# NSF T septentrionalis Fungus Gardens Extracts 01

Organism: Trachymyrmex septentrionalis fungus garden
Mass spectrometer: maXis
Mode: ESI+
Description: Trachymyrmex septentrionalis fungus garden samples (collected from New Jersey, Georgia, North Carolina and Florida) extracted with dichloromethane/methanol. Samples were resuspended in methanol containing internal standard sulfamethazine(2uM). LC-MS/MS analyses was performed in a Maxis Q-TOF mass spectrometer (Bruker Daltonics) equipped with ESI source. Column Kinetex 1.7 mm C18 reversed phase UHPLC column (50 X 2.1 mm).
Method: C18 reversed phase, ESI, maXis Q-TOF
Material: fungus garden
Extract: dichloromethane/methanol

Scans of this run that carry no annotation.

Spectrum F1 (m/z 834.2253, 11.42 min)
strong (>30%): 299.0595 355.0699 356.0735 357.0731 359.0294 429.0878 830.6216 831.6271
medium (5-30%): 173.0820 221.0852 223.0631 225.0474 266.9962 281.0513 282.0451 285.0110 297.0809 300.0637 303.0127 358.0641 361.0330 371.0949 377.0410 415.0359 416.0297 431.0802 475.0036 505.3834 509.4440 551.3408 599.4951 719.6350 720.3998 741.3427 753.6125 830.8422

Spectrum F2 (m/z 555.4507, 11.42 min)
strong (>30%): 415.2899 555.4498
medium (5-30%): 223.0628 281.0471 281.3028 282.2858 288.0541 300.0621 326.8378 401.2751 402.2736 405.1831 416.3033 419.1103 489.3974 506.5271 507.5463 512.4175 523.4691 552.5515 553.2672 553.4184 553.5486
weak (<5%): 227.0211 261.1208 434.2668 551.0944

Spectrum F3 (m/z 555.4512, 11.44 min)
strong (>30%): 401.2787 415.2951 555.4480
medium (5-30%): 227.0305 261.1288 266.9958 271.9650 286.0085 287.0444 297.0446 301.0542 327.1786 341.0137 390.3729 402.2793 413.9327 417.3004 433.3091 463.4656 474.4670 485.2895 523.4237 535.4031 552.5463 552.6072 553.5056
weak (<5%): 524.4294

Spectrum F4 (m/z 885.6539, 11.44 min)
strong (>30%): 885.6509
medium (5-30%): 217.1048 224.2055 255.2339 264.0484 283.0110 283.2650 477.4042 478.3472 538.3539 548.2796 606.2852 692.7812 751.5803 773.5352 801.5494 819.4938 881.7043 883.6884
weak (<5%): 247.0973 248.8577 249.1219 291.2227 307.1407 309.2841 510.4523 542.3954 560.3119 608.2538 609.2589 628.4555 646.9081 649.4683 655.6239 808.6316 883.7666

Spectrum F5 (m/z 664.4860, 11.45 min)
strong (>30%): 439.1952 495.2697 496.2671 523.4681 551.3244 552.3301
medium (5-30%): 211.1317 233.1829 241.2242 242.1459 268.2621 269.1877 269.2693 279.1817 283.1827 371.2363 383.1465 408.2463 418.2479 496.3273 497.2719 509.4745 524.4781 526.4938 552.4601 554.3290 574.4803 582.5279 603.4938 607.3951 608.3925 608.4265 621.6276 661.4525 661.5610 662.5122

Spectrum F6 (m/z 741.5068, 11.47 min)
strong (>30%): 741.5045
medium (5-30%): 173.1330 576.5145 615.3953 685.4315 739.5876
weak (<5%): 185.0800 189.1671 203.1916 204.1853 241.1762 304.1961 306.1686 308.2551 317.2871 332.2634 333.1714 335.1537 368.3452 369.3495 389.1463 393.2591 397.3777 402.3736 431.2206 487.3723 489.3584 551.5126 603.5386 675.6042 677.9828 687.5999 697.4356 698.4772 737.5028 738.6078

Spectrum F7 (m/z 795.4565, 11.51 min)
strong (>30%): 795.4518
medium (5-30%): 316.1931 729.5314 762.5505 793.4955
weak (<5%): 195.9741 283.2553 293.1681 311.0681 368.2082 381.2442 400.2245 432.1398 467.3184 483.3945 521.4029 538.3830 543.1254 551.3256 604.5686 612.4149 625.4796 644.5344 675.5170 696.4392 699.4899 710.4902 711.4363 735.5787 739.4523 774.4737 791.6752 792.6242 793.0645 793.5475 793.6927

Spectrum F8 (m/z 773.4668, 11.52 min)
strong (>30%): 669.4049
medium (5-30%): 184.0697 195.0035 203.1746 225.0380 239.1794 276.1082 333.2046 355.0598 365.2243 417.0220 431.1311 465.2153 469.3459 488.3186 489.2462 504.8326 507.0676 526.4750 543.2536 557.2886 566.3359 569.2866 570.2866 583.3113 611.4359 615.5808 649.3266 670.4095 671.4134 695.4158 696.4075 706.6151 706.6862 771.5344 773.4708

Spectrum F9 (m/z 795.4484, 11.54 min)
strong (>30%): 795.4523
medium (5-30%): 195.0057 235.2052 247.0574 279.2054 313.2684 368.1786 422.2036 425.2856 603.5438 626.5206 791.6069 792.6347 793.5021 793.6328
weak (<5%): 221.0893 233.0977 308.2639 313.0833 313.1100 322.2974 421.3735 600.7224 606.5529 625.5081 633.3828 671.4167 693.5695 705.4427 727.6654 779.9911 791.6721

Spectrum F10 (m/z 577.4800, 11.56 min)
strong (>30%): 577.4760
medium (5-30%): 189.1240 263.1568 291.2994 296.2920 323.1468 333.1706 448.3025 466.4190 474.4752 501.2325 517.4833 518.4655 535.4667 539.4801 574.5427 574.6264 575.4676 575.5352

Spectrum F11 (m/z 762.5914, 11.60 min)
strong (>30%): 706.6293 762.5885
medium (5-30%): 184.0710 197.0770 207.0929 312.3235 334.3047 336.2227 336.3200 349.2473 351.2457 362.4112 365.2216 421.2805 446.2603 448.3648 450.3331 467.3732 482.3631 492.3269 494.3511 525.3384 549.4064 577.5103 604.4465 606.4682 607.4821 649.4317 650.4551 651.4660 705.5523 707.6416 723.5448 748.4785 759.5793 760.5822

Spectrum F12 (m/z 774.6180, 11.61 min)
strong (>30%): 706.6326 707.6337
medium (5-30%): 207.0535 411.3506 708.6254 772.5866
weak (<5%): 225.0381 283.2647 299.0654 314.0943 326.1596 328.2378 375.3054 427.1784 429.2817 429.3466 435.4485 454.3565 457.3287 466.4088 477.3660 512.2971 515.3870 558.2999 589.5214 670.4017 693.9929 694.9949 706.7645 708.4531 709.4739 729.6117 738.5567 745.5796 759.4670 772.6631

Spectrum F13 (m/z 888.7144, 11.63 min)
strong (>30%): 283.2629 307.2643 591.2594 592.2686 609.2730 885.6543
medium (5-30%): 281.2454 284.2668 308.2667 309.2779 593.2651 608.2639 608.3094 610.2635 705.5470 869.5603 870.5609 884.7217 885.5814 886.5551 886.6588
weak (<5%): 177.1317 187.1521 195.1352 201.1707 261.2153 284.3336 310.2829 311.2834 421.3144 429.2082 548.2523 607.2826 611.3148 886.1074 886.7434

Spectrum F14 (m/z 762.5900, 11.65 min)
strong (>30%): 650.4675 706.6287 762.5873
medium (5-30%): 184.0719 288.1219 351.2515 380.2101 382.2098 492.3273 538.3466 604.4687 606.4703 651.4705 652.4767 707.6371 708.6364 760.5973
weak (<5%): 194.9986 207.1356 233.1761 249.1621 325.0619 360.3091 363.2046 363.3462 365.2302 392.2829 448.3484 474.3242 492.2854 493.3285 494.3457 530.3968 579.2645 605.4609 758.5974

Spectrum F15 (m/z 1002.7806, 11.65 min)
strong (>30%): 307.2622 309.2796
medium (5-30%): 221.1932 308.2695 310.2827 446.1252 1000.6985 1002.7779
weak (<5%): 207.2071 273.2604 289.2535 305.2364 334.2800 337.1477 337.3004 341.0235 354.3069 354.3960 355.0732 359.0197 378.3167 392.1840 395.2047 395.3117 413.1700 441.3648 449.2460 509.9663 523.3123 554.0059 573.3536 578.4859 721.5279 764.6122 946.6694 999.6163

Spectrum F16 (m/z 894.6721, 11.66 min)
strong (>30%): 894.6740
medium (5-30%): 283.2644 284.2672 319.1520 426.3932 567.5079 594.2546 608.4209 707.6321 892.6647
weak (<5%): 200.1284 217.1967 229.1789 246.1136 286.0117 307.2630 308.2612 309.2793 310.2669 333.1339 451.3621 503.2345 533.2466 549.1161 551.7396 564.4503 565.3949 575.4337 592.3407 593.2692 603.5264 682.4909 702.5178 742.4554 879.9528 890.7120

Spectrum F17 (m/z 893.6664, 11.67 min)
strong (>30%): 893.6725
medium (5-30%): 264.0970 273.2117 281.2438 283.2549 284.2614 307.2728 309.1223 310.2775 330.1397 344.1209 351.2905 447.2324 485.2402 503.2492 515.4514 539.2338 548.2311 561.2534 586.2454 591.2551 592.2703 593.2711 593.4321 610.2721 611.2733 684.4518 778.5460 809.6106 834.6022 889.5839 889.6833 890.6014 890.6620 891.6465 891.7305

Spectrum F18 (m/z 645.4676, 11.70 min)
strong (>30%): 364.3564 577.4778
medium (5-30%): 223.1070 225.0860 237.1249 248.2372 251.0485 251.1109 291.1368 299.2558 302.1702 308.2344 313.2670 317.1913 321.2297 333.2294 363.2235 366.3823 387.3476 433.0288 453.2122 463.3011 513.9722 571.3323 577.7158 578.4824 579.4939 585.4440 585.4708 587.5224 611.4600 611.5240 612.4990 642.4971 642.5899 643.6449

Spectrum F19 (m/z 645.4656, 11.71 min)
strong (>30%): 364.3568 577.4838 578.4800
medium (5-30%): 201.0324 219.0969 229.1915 260.1180 265.1874 319.1640 321.2369 334.2736 335.2583 436.4960 474.2204 480.1478 518.5166 528.2931 578.1694 578.2632 579.4889 582.8798 585.4728 589.5112 612.4999 628.6082 629.4653 629.5034 642.4602 642.5248 642.6230 643.3998 643.4705 643.6002
weak (<5%): 279.2109 363.3292

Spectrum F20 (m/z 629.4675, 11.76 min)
strong (>30%): 489.3053 629.4678
medium (5-30%): 272.1161 281.0481 282.2709 285.0135 287.0198 293.0942 295.2565 349.1827 350.1479 350.3445 355.2421 363.2668 407.4232 489.3526 490.3062 567.2489 572.3648 572.5003 588.4232 592.5233 596.4738 626.6262 627.5671
weak (<5%): 299.0731 349.1469 359.0273 543.3304 578.5203 612.5225

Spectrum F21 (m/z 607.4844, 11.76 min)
strong (>30%): 215.0454 271.1073
medium (5-30%): 198.9639 201.0338 215.1259 216.0513 249.2154 261.1213 271.2088 272.1120 273.1087 273.9676 281.1642 297.2237 310.3089 420.0603 428.4053 438.4222 604.4163 604.5042 604.5822 605.4532 605.5381 605.5657 605.6580
weak (<5%): 605.6114

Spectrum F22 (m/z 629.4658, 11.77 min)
strong (>30%): 489.3117 629.4670
medium (5-30%): 167.9941 194.1005 211.0318 215.0518 223.0547 223.1495 293.0919 299.0659 317.1645 323.2360 349.1565 350.1539 355.0727 356.0668 357.0702 478.4785 489.6667 490.3163 569.5242 611.9080 627.5628
weak (<5%): 227.0418 281.1000 283.0356 310.3045 331.2799 389.2309 429.0883 436.4872 492.3222 555.3225 572.3088 585.4224 615.5994

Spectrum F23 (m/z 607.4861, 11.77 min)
strong (>30%): 215.0483 271.1082
medium (5-30%): 185.1306 213.0557 216.0541 289.1222 354.2500 411.2559 484.4636 487.9456 543.4612 577.4911 605.3881 605.4177 605.5109 605.5650 605.6445 607.4781
weak (<5%): 273.1322 344.9712 509.5607 574.4849

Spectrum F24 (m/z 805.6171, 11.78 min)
strong (>30%): 683.4183 805.6193
medium (5-30%): 557.2827 684.4285 709.4426 750.6635 787.4893 788.4774 789.4925 803.6684
weak (<5%): 231.2091 233.1807 278.1458 283.2623 284.2762 291.1700 297.2773 302.2036 308.2750 385.3528 408.2422 429.3867 457.1552 584.3011 605.3792 607.4168 661.3397 685.4263 734.6643 735.6559 743.5708 751.6558 792.8674 801.5483 801.6960 803.8347

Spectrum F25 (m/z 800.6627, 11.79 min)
strong (>30%): 283.2620 307.2622
medium (5-30%): 195.0045 284.2703 308.2652 309.2715 557.2716 583.3147 676.6171 683.4247 684.4479 709.4297 734.6805 787.4822 800.6553
weak (<5%): 197.0065 242.0770 281.2480 311.2889 325.0612 368.2623 431.1395 505.3706 525.3599 529.2476 531.4414 533.4504 577.4882 589.4709 626.5521 630.1456 734.4700 746.4646 797.5539 798.5184 798.6318

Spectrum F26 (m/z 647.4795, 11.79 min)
strong (>30%): 364.3518 577.4758
medium (5-30%): 238.1279 243.1181 248.2450 257.2246 267.2656 278.2483 279.1584 280.1448 282.2716 301.1842 302.1557 309.2776 314.2538 317.1901 318.2057 359.1921 365.3553 411.3918 427.2640 469.3852 500.9679 529.4946 550.3755 558.4867 561.5303 578.4854 599.1541 607.5820 616.6147 643.5356 644.5284 644.7151 645.4293 645.5139

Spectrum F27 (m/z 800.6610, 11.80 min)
strong (>30%): 283.2627 307.2650 683.4219
medium (5-30%): 184.0743 184.0901 195.0023 243.2200 270.1815 284.2640 285.2621 307.3587 308.2645 309.2848 309.3283 374.1997 385.2460 521.3990 557.2843 577.4792 603.5352 631.2145 684.4207 685.6270 706.5587 709.4324 734.6555 745.6033 758.0385 766.5966 787.4853 788.4984 797.2187 797.6859 798.6132 798.6819 800.6686

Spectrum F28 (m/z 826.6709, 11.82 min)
strong (>30%): 307.2628 309.2794
medium (5-30%): 221.0809 267.0836 268.0868 285.0974 286.0970 308.2688 310.2832 351.2836
weak (<5%): 173.1316 191.0667 194.9906 197.0098 223.0599 229.1831 247.0892 249.1544 266.2570 307.0780 307.1906 309.3306 326.0879 371.3271 397.2190 472.2754 532.4548 653.5876 707.6300 719.4795 765.5400 767.5984 795.6303 808.6077 824.7068 826.6825

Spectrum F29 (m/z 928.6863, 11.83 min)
strong (>30%): 928.6842
medium (5-30%): 926.6624
weak (<5%): 209.0307 213.0931 234.1732 241.1652 307.1177 324.1068 331.2312 344.1563 355.0678 357.0726 360.1403 362.1573 363.1655 380.1734 380.2379 381.1729 395.2476 407.2452 430.0956 514.2437 614.4796 710.4712 789.5459 809.4755 810.4605 843.8527 866.6489 868.6802 869.6581 869.7126 897.7865 924.7949 925.6870 926.5578

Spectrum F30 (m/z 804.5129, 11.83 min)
strong (>30%): 683.4244 684.4246 787.4819 788.4916
medium (5-30%): 252.9592 281.2506 302.1316 307.2711 364.1393 479.2395 519.3612 537.3243 557.2816 558.2887 559.2903 580.3666 583.3005 584.2990 605.3807 623.5078 661.3480 685.4123 697.4308 709.4341 710.4365 723.3781 750.6550 751.6570 789.5065 801.5884
weak (<5%): 302.1888 431.1403 453.2178 620.4604 767.5226 801.7424
